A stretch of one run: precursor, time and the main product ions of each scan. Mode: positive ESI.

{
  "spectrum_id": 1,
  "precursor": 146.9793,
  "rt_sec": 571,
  "mz": [123.9643,146.9819,104.0463,130.0281,100.0765,129.0314,122.9663],
  "ab": [100,74,19,13,12,8,6]
}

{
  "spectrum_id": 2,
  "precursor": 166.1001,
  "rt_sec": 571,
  "mz": [124.0859,125.0863,126.0775,121.0816],
  "ab": [100,25,14,13]
}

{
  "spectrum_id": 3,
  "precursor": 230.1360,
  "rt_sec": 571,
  "mz": [190.9062,188.0609,97.0621,137.0597,211.0946,185.8901,208.9113],
  "ab": [100,85,73,72,72,42,39]
}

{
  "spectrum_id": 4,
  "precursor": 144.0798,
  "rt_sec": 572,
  "mz": [121.9652,101.0691,131.9589,103.9561],
  "ab": [100,51,35,23]
}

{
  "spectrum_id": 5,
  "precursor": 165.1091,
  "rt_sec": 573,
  "mz": [124.0873,125.4566],
  "ab": [100,4]
}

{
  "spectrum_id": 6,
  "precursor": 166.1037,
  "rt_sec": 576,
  "mz": [124.0865,148.0856],
  "ab": [100,40]
}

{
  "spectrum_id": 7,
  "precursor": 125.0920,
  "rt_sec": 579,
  "mz": [124.0869,125.0858,123.7287,123.9620],
  "ab": [100,17,2,1]
}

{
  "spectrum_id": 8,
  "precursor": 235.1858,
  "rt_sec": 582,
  "mz": [105.0057,148.0197,168.0337,190.0269,188.0886,193.8293],
  "ab": [100,82,77,68,65,24]
}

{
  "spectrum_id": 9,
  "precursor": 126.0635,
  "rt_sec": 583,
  "mz": [126.0655,125.0820,125.2316,124.9003],
  "ab": [100,72,12,9]
}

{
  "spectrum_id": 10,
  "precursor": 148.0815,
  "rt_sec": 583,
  "mz": [123.9646,148.0800,133.9590],
  "ab": [100,12,7]
}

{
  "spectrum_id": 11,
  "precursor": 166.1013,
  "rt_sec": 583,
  "mz": [150.0468,151.0104,83.0607,124.0818],
  "ab": [100,92,90,75]
}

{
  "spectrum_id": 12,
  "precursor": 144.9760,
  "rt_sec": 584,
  "mz": [121.9688,104.0451,100.0737,103.0480],
  "ab": [100,35,13,10]
}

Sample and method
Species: Homo sapiens
Mass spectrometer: maXis
Preparation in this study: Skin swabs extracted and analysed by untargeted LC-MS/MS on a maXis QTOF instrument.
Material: skin swab
Clinical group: psoriasis
Project: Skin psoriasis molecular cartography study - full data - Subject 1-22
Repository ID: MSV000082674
